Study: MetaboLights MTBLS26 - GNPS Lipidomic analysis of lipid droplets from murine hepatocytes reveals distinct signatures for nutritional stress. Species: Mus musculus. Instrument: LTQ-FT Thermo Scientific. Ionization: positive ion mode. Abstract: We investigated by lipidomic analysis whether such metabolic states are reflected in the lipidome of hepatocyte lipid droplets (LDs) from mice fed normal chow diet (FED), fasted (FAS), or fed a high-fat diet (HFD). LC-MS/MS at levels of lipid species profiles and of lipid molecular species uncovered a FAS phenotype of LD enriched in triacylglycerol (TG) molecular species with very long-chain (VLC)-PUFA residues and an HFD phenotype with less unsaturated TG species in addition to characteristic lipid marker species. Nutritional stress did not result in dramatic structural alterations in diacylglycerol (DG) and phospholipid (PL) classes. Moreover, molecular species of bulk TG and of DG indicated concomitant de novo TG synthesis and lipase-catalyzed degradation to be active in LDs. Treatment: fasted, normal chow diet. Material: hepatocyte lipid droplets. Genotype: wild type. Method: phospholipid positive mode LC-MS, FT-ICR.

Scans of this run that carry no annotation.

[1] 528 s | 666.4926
BIG PEAKS (above 30% of base peak): 367.265; 393.376; 486.203; 504.460; 648.498; 649.452
MID-SIZE PEAKS (10-30%): 369.285; 486.711; 603.537; 631.459
SMALL PEAKS (below 10%): 290.889; 305.282; 379.453; 395.408; 487.548; 505.423; 523.396; 569.007; 571.516; 577.498; 598.735; 619.919

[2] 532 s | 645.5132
BIG PEAKS (above 30% of base peak): 627.398
MID-SIZE PEAKS (10-30%): 371.372; 447.508; 465.544; 576.754
SMALL PEAKS (below 10%): 372.145; 389.351; 391.141; 405.274; 422.125; 445.231; 449.527; 459.310; 472.988; 505.598; 508.829; 518.632; 529.313; 571.462; 577.822; 601.551; 613.502

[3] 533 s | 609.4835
BIG PEAKS (above 30% of base peak): 472.863; 540.697; 591.495
MID-SIZE PEAKS (10-30%): 184.207; 355.015
SMALL PEAKS (below 10%): 336.310; 353.000; 451.410; 454.403; 472.232; 519.545; 521.768; 542.091; 551.312; 574.678; 577.415; 579.621; 592.225

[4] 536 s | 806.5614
BIG PEAKS (above 30% of base peak): 788.473
MID-SIZE PEAKS (10-30%): 464.317; 507.551; 737.828; 745.772
SMALL PEAKS (below 10%): 184.140; 264.287; 379.138; 464.862; 601.511; 617.309; 626.594; 644.727; 665.588; 671.000; 756.863; 763.680

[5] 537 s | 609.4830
BIG PEAKS (above 30% of base peak): 472.888; 591.477
MID-SIZE PEAKS (10-30%): 184.206; 353.305; 355.007; 454.383; 540.792; 577.489; 600.261
SMALL PEAKS (below 10%): 173.182; 311.223; 311.952; 327.182; 391.322; 407.000; 482.767; 515.273; 541.772; 549.043; 565.182; 590.866; 592.321

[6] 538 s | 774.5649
BIG PEAKS (above 30% of base peak): 184.173; 633.443; 706.219; 756.440
MID-SIZE PEAKS (10-30%): 185.183; 477.415; 501.288; 502.458; 638.733; 714.528; 757.189; 757.701
SMALL PEAKS (below 10%): 313.316; 387.455; 518.499; 565.000; 637.772; 645.780; 707.003; 725.036; 727.678

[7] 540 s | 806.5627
BIG PEAKS (above 30% of base peak): 464.418; 788.388
MID-SIZE PEAKS (10-30%): 482.057; 507.431; 670.154
SMALL PEAKS (below 10%): 185.142; 493.546; 548.139; 601.501; 602.455; 644.545; 770.929

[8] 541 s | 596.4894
BIG PEAKS (above 30% of base peak): 151.182; 297.159; 407.111
MID-SIZE PEAKS (10-30%): 325.302; 339.174; 455.211; 459.793; 560.346; 581.281
SMALL PEAKS (below 10%): 157.182; 177.221; 184.144; 313.144; 346.909; 390.866; 414.909; 429.411; 463.406; 518.865; 528.036; 578.000; 579.363

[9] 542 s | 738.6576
BIG PEAKS (above 30% of base peak): 439.293; 465.344; 577.433
MID-SIZE PEAKS (10-30%): 467.285; 721.513
SMALL PEAKS (below 10%): 440.385; 464.300; 492.072; 493.283; 549.479; 576.649; 597.565; 670.542; 720.589

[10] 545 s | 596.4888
BIG PEAKS (above 30% of base peak): 151.164; 325.225; 407.165; 459.944
MID-SIZE PEAKS (10-30%): 453.059; 528.862; 561.546; 578.546; 579.303
SMALL PEAKS (below 10%): 184.182; 297.356; 299.231; 305.818; 327.320; 340.272; 352.232; 379.182; 470.140; 550.133; 550.688

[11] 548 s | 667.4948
BIG PEAKS (above 30% of base peak): 367.263; 368.336; 369.206; 487.410; 505.407; 531.025; 632.442; 649.462; 650.275
MID-SIZE PEAKS (10-30%): 288.327; 364.049; 387.316; 393.276; 396.327; 486.314; 571.134; 576.234; 598.320; 598.823; 603.774; 622.146; 624.949

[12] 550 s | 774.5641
BIG PEAKS (above 30% of base peak): 184.172; 756.444
MID-SIZE PEAKS (10-30%): 633.722; 637.714; 705.727
SMALL PEAKS (below 10%): 255.223; 267.049; 289.000; 317.324; 371.075; 391.220; 451.230; 475.093; 520.137; 623.683; 633.139; 657.378; 706.735; 716.173; 729.596; 757.558

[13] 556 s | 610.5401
BIG PEAKS (above 30% of base peak): 354.980
MID-SIZE PEAKS (10-30%): 313.329; 575.523
SMALL PEAKS (below 10%): 221.096; 267.043; 281.018; 337.340; 339.331; 370.976; 576.619; 592.582; 593.525

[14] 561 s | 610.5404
BIG PEAKS (above 30% of base peak): 354.958
MID-SIZE PEAKS (10-30%): 281.081; 313.305; 592.536
SMALL PEAKS (below 10%): 221.146; 267.125; 337.146; 339.265; 370.949; 473.673; 575.421; 576.980; 593.218

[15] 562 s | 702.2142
BIG PEAKS (above 30% of base peak): 184.110
MID-SIZE PEAKS (10-30%): 445.056; 565.973; 666.827; 683.729; 685.472
SMALL PEAKS (below 10%): 420.041; 428.914; 460.316; 503.041; 564.581; 571.775; 619.503; 625.599; 639.952; 674.495; 680.586; 684.959

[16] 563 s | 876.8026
BIG PEAKS (above 30% of base peak): 577.439; 603.480; 859.657
SMALL PEAKS (below 10%): 529.505; 815.599; 818.330

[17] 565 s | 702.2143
BIG PEAKS (above 30% of base peak): 184.194
MID-SIZE PEAKS (10-30%): 666.445; 685.295
SMALL PEAKS (below 10%): 207.130; 296.775; 309.367; 315.050; 359.136; 370.907; 420.681; 422.450; 428.907; 444.956; 463.049; 528.041; 631.223; 633.782; 655.401; 656.319; 683.642; 684.402

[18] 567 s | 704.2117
BIG PEAKS (above 30% of base peak): 184.068; 447.192; 635.781; 668.831; 686.296
MID-SIZE PEAKS (10-30%): 225.093; 341.381; 355.084; 359.407; 397.778; 430.250; 431.000; 471.412; 546.737; 555.590; 627.635; 644.757; 657.708
SMALL PEAKS (below 10%): 464.677; 465.403; 553.311; 685.132

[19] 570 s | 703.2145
BIG PEAKS (above 30% of base peak): 184.072; 685.207
MID-SIZE PEAKS (10-30%): 445.931; 644.361; 686.203
SMALL PEAKS (below 10%): 185.100; 223.047; 450.413; 483.400; 503.500; 527.455; 566.999; 626.446; 634.948; 641.362; 667.459; 668.491

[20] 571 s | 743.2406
BIG PEAKS (above 30% of base peak): 469.326; 579.561; 674.682; 724.184; 725.343
MID-SIZE PEAKS (10-30%): 198.234; 468.236; 476.321; 581.413; 601.410; 607.351; 616.819; 679.768; 697.553; 707.277; 722.954
SMALL PEAKS (below 10%): 473.364; 527.818; 606.364; 660.364; 667.000; 686.545

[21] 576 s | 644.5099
BIG PEAKS (above 30% of base peak): 626.442
MID-SIZE PEAKS (10-30%): 371.277; 446.153; 464.429
SMALL PEAKS (below 10%): 227.230; 341.278; 369.251; 373.045; 447.270; 448.233; 472.652; 475.957; 481.728; 483.541; 508.353; 562.684; 569.548; 576.120; 577.160; 594.464; 612.313; 627.366

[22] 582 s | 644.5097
BIG PEAKS (above 30% of base peak): 626.471
MID-SIZE PEAKS (10-30%): 446.363; 516.312; 568.369; 575.650; 581.277; 585.185; 627.457
SMALL PEAKS (below 10%): 263.226; 333.046; 356.049; 357.228; 367.315; 370.858; 432.414; 440.858; 445.224; 464.311; 518.957; 582.586; 583.312; 595.044

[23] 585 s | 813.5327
BIG PEAKS (above 30% of base peak): 459.376; 461.226; 485.254; 676.791; 744.664; 754.274; 795.640
MID-SIZE PEAKS (10-30%): 499.233; 514.495; 651.865; 726.411
SMALL PEAKS (below 10%): 463.909; 468.364; 608.364; 648.273; 769.818; 786.273

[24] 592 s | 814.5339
BIG PEAKS (above 30% of base peak): 673.608; 746.048; 796.765
MID-SIZE PEAKS (10-30%): 184.090; 198.225; 335.227; 341.357; 433.138; 458.956; 461.043; 462.220; 550.679; 678.747; 732.781; 736.409; 796.047
SMALL PEAKS (below 10%): 488.273; 501.182; 546.000; 642.545; 655.681; 711.000

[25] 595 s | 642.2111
BIG PEAKS (above 30% of base peak): 341.276; 342.207; 354.997; 369.343; 370.985; 592.542
MID-SIZE PEAKS (10-30%): 223.260; 367.271; 368.328; 453.299; 606.622; 623.423; 624.497
SMALL PEAKS (below 10%): 218.910; 385.136; 439.231; 444.693; 467.231; 593.113; 607.177; 611.548; 625.921

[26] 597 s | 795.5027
BIG PEAKS (above 30% of base peak): 495.485; 521.494; 736.515
MID-SIZE PEAKS (10-30%): 459.374; 493.469; 494.720; 523.532; 549.456; 644.634; 660.492; 665.863; 735.375; 759.634; 777.610
SMALL PEAKS (below 10%): 235.182; 496.040; 508.455; 520.869; 524.455; 612.364; 645.760; 654.412

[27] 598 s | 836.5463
BIG PEAKS (above 30% of base peak): 695.437
MID-SIZE PEAKS (10-30%): 537.418; 538.807; 563.458; 576.674; 759.325; 767.556; 768.142; 777.744; 785.504; 793.270; 801.553
SMALL PEAKS (below 10%): 478.044; 522.591; 535.455; 709.818; 791.091; 818.818

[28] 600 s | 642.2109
BIG PEAKS (above 30% of base peak): 341.178; 342.322; 355.064; 369.291; 370.866; 444.919; 592.711
MID-SIZE PEAKS (10-30%): 223.054; 367.337; 368.342; 429.123; 607.059; 611.553
SMALL PEAKS (below 10%): 206.999; 267.098; 466.324; 591.926; 596.456; 606.542; 609.426; 623.453; 624.400

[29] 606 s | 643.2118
BIG PEAKS (above 30% of base peak): 355.141; 356.065; 369.394; 372.034; 453.349; 467.501; 593.159; 593.796; 625.481
MID-SIZE PEAKS (10-30%): 207.131; 341.408; 342.269; 343.200; 370.381; 371.026; 431.225; 445.305; 445.882; 475.316; 569.384; 597.459; 624.481

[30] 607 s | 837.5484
BIG PEAKS (above 30% of base peak): 696.498
MID-SIZE PEAKS (10-30%): 563.332; 700.660
SMALL PEAKS (below 10%): 342.909; 537.727; 542.000; 654.545; 686.768; 711.414; 768.864

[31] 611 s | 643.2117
BIG PEAKS (above 30% of base peak): 356.073; 369.203; 593.823; 624.569; 625.437
MID-SIZE PEAKS (10-30%): 341.264; 343.365; 355.070; 371.967; 453.434; 467.488; 569.414; 593.250; 597.326; 611.481
SMALL PEAKS (below 10%): 342.400; 371.136; 387.129; 446.054; 506.789; 607.425; 607.946

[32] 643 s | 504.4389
BIG PEAKS (above 30% of base peak): 486.344
MID-SIZE PEAKS (10-30%): 281.196; 282.120
SMALL PEAKS (below 10%): 160.168; 222.120; 340.978; 368.798; 416.038; 435.798; 436.836; 443.349; 444.354; 469.377; 475.681; 492.198

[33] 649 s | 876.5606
BIG PEAKS (above 30% of base peak): 789.286; 817.392
MID-SIZE PEAKS (10-30%): 577.209; 577.711; 602.592; 603.570; 693.674
SMALL PEAKS (below 10%): 546.909; 575.504; 637.504; 693.142; 788.364; 816.326; 826.596

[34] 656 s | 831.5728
BIG PEAKS (above 30% of base peak): 207.970; 550.273; 645.440; 646.410; 743.413; 744.350
MID-SIZE PEAKS (10-30%): 502.038; 502.549; 520.192; 551.313; 568.333; 605.416; 647.399; 685.357; 733.672; 812.369
SMALL PEAKS (below 10%): 520.695; 526.541; 549.219; 684.487; 732.461; 770.412

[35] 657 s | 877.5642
BIG PEAKS (above 30% of base peak): 577.398; 603.575; 818.406
MID-SIZE PEAKS (10-30%): 859.468
SMALL PEAKS (below 10%): 576.675; 578.371; 602.819; 604.398; 626.452; 694.530; 788.582; 817.087; 817.684

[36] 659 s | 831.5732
BIG PEAKS (above 30% of base peak): 208.076; 502.419; 520.399; 550.219; 645.405; 646.430; 743.379; 744.444
MID-SIZE PEAKS (10-30%): 503.371; 551.423; 568.267; 605.102; 623.336; 624.628; 647.586; 685.224; 733.496; 771.507; 812.560
SMALL PEAKS (below 10%): 185.162; 521.424; 813.683

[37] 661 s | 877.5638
BIG PEAKS (above 30% of base peak): 577.449; 603.499; 818.425
MID-SIZE PEAKS (10-30%): 859.681
SMALL PEAKS (below 10%): 339.372; 575.455; 578.461; 579.510; 602.575; 694.521; 817.263; 860.551

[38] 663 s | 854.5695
BIG PEAKS (above 30% of base peak): 786.351; 794.350; 795.419
MID-SIZE PEAKS (10-30%): 526.283; 568.167; 591.390; 670.333; 671.399; 766.434; 767.521
SMALL PEAKS (below 10%): 493.287; 552.528; 578.592; 580.407; 669.468; 793.333; 796.622

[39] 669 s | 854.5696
BIG PEAKS (above 30% of base peak): 794.312; 795.409
MID-SIZE PEAKS (10-30%): 670.484; 766.584; 767.551; 786.359
SMALL PEAKS (below 10%): 526.259; 544.426; 550.343; 568.391; 579.650; 580.459; 591.307; 671.553; 793.262

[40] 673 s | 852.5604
BIG PEAKS (above 30% of base peak): 765.391; 793.327
MID-SIZE PEAKS (10-30%): 578.448; 669.403
SMALL PEAKS (below 10%): 551.530; 552.431; 577.557; 792.744

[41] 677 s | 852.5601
BIG PEAKS (above 30% of base peak): 793.305
MID-SIZE PEAKS (10-30%): 578.564; 669.396; 765.402
SMALL PEAKS (below 10%): 551.468; 552.448; 577.388

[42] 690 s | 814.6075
BIG PEAKS (above 30% of base peak): 672.458; 673.427; 755.260
SMALL PEAKS (below 10%): 270.311; 386.244; 631.531; 671.455; 756.442; 768.574

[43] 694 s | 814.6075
BIG PEAKS (above 30% of base peak): 672.431; 673.407; 755.372
MID-SIZE PEAKS (10-30%): 671.667
SMALL PEAKS (below 10%): 385.325; 387.282; 543.366; 631.551; 754.778; 756.376; 796.567

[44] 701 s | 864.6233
BIG PEAKS (above 30% of base peak): 779.511; 804.615; 806.527
MID-SIZE PEAKS (10-30%): 493.544; 635.870; 688.635; 782.820; 805.556; 821.376
SMALL PEAKS (below 10%): 255.273; 313.091; 476.414; 502.455; 526.273; 579.771; 591.636; 605.727; 623.545; 695.455; 709.364; 778.818; 804.000

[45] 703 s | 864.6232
BIG PEAKS (above 30% of base peak): 779.538; 796.506; 804.407; 806.559
MID-SIZE PEAKS (10-30%): 777.353; 782.716; 787.639; 805.409; 820.314
SMALL PEAKS (below 10%): 313.364; 509.043; 603.410; 616.406; 632.455; 688.504; 696.584; 736.364; 772.863; 803.636; 812.415; 818.400; 846.760

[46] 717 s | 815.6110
BIG PEAKS (above 30% of base peak): 674.607; 756.458
MID-SIZE PEAKS (10-30%): 639.597
SMALL PEAKS (below 10%): 388.230; 463.312; 632.573; 646.615; 672.327; 673.865; 720.594; 727.585; 729.494; 755.406; 797.589

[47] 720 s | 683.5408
BIG PEAKS (above 30% of base peak): 364.239; 648.424; 666.366
MID-SIZE PEAKS (10-30%): 267.172
SMALL PEAKS (below 10%): 185.223; 201.204; 241.232; 257.286; 265.171; 283.324; 285.201; 355.145; 362.315; 383.197; 407.310; 409.383; 410.353; 528.561; 551.668; 569.538; 620.538; 666.936

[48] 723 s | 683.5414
BIG PEAKS (above 30% of base peak): 364.254; 648.480; 666.382
MID-SIZE PEAKS (10-30%): 267.291; 285.342
SMALL PEAKS (below 10%): 171.148; 197.175; 225.133; 265.179; 269.144; 283.320; 299.279; 351.310; 362.362; 366.244; 383.363; 407.251; 411.363; 445.507; 513.480; 556.304; 578.485

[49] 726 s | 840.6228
BIG PEAKS (above 30% of base peak): 780.789; 781.462
MID-SIZE PEAKS (10-30%): 685.461; 782.657; 794.541
SMALL PEAKS (below 10%): 427.091; 466.364; 476.091; 565.673; 584.407; 597.545; 657.592; 699.364; 735.364; 736.364; 738.498; 740.684; 748.455; 771.869; 820.545

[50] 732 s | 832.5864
BIG PEAKS (above 30% of base peak): 772.454; 773.568
MID-SIZE PEAKS (10-30%): 771.339
SMALL PEAKS (below 10%): 354.919; 414.250; 485.013; 504.462; 522.348; 550.396; 552.176; 568.308; 625.559; 647.390; 648.567; 649.419; 745.371; 814.814

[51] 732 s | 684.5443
BIG PEAKS (above 30% of base peak): 341.065; 429.069
MID-SIZE PEAKS (10-30%): 355.122; 667.511
SMALL PEAKS (below 10%): 187.186; 203.231; 251.045; 267.137; 352.360; 365.209; 408.050; 487.681; 495.531; 561.588; 649.557

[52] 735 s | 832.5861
BIG PEAKS (above 30% of base peak): 772.386
MID-SIZE PEAKS (10-30%): 550.281; 771.394; 773.502
SMALL PEAKS (below 10%): 208.238; 504.357; 522.423; 647.364; 648.470; 649.576; 814.324

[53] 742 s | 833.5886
BIG PEAKS (above 30% of base peak): 356.207; 504.436; 522.441; 550.364; 551.299; 650.528; 773.303; 774.371
MID-SIZE PEAKS (10-30%): 355.159; 393.272; 414.910; 505.455; 523.559; 576.896; 648.006; 648.550; 649.732; 746.554; 772.684
SMALL PEAKS (below 10%): 552.868; 588.468; 689.141

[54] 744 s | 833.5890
BIG PEAKS (above 30% of base peak): 208.068; 281.247; 504.274; 523.444; 551.439; 773.442; 774.095; 774.624
MID-SIZE PEAKS (10-30%): 522.285; 550.287; 552.443; 648.185; 735.566; 746.268
SMALL PEAKS (below 10%): 185.193; 243.041; 355.221; 355.962; 529.445; 545.198; 547.918; 661.860

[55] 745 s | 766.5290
BIG PEAKS (above 30% of base peak): 624.456; 625.437
MID-SIZE PEAKS (10-30%): 623.431; 707.343

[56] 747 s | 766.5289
BIG PEAKS (above 30% of base peak): 624.451; 625.449
MID-SIZE PEAKS (10-30%): 623.493
SMALL PEAKS (below 10%): 707.290

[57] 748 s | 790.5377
BIG PEAKS (above 30% of base peak): 649.612; 731.244
SMALL PEAKS (below 10%): 512.051; 607.267; 648.948

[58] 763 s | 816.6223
BIG PEAKS (above 30% of base peak): 675.548; 757.238
MID-SIZE PEAKS (10-30%): 753.301
SMALL PEAKS (below 10%): 214.000; 465.225; 551.545; 758.727

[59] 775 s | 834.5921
BIG PEAKS (above 30% of base peak): 552.253
MID-SIZE PEAKS (10-30%): 208.075; 373.280; 487.368; 524.535; 551.327; 569.549; 688.633
SMALL PEAKS (below 10%): 441.410; 446.328; 462.920; 774.506

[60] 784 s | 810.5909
BIG PEAKS (above 30% of base peak): 184.097
MID-SIZE PEAKS (10-30%): 185.133; 186.138
SMALL PEAKS (below 10%): 483.079; 497.299; 524.351; 528.323; 767.812

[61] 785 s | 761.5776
BIG PEAKS (above 30% of base peak): 184.063; 185.068
MID-SIZE PEAKS (10-30%): 186.037

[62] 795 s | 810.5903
BIG PEAKS (above 30% of base peak): 184.209
MID-SIZE PEAKS (10-30%): 185.147; 488.381; 767.724
SMALL PEAKS (below 10%): 198.223; 463.013; 527.211; 528.411; 571.867; 665.642

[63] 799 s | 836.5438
BIG PEAKS (above 30% of base peak): 651.407
MID-SIZE PEAKS (10-30%): 262.109; 489.070; 627.544; 738.737
SMALL PEAKS (below 10%): 321.091; 536.091; 576.691
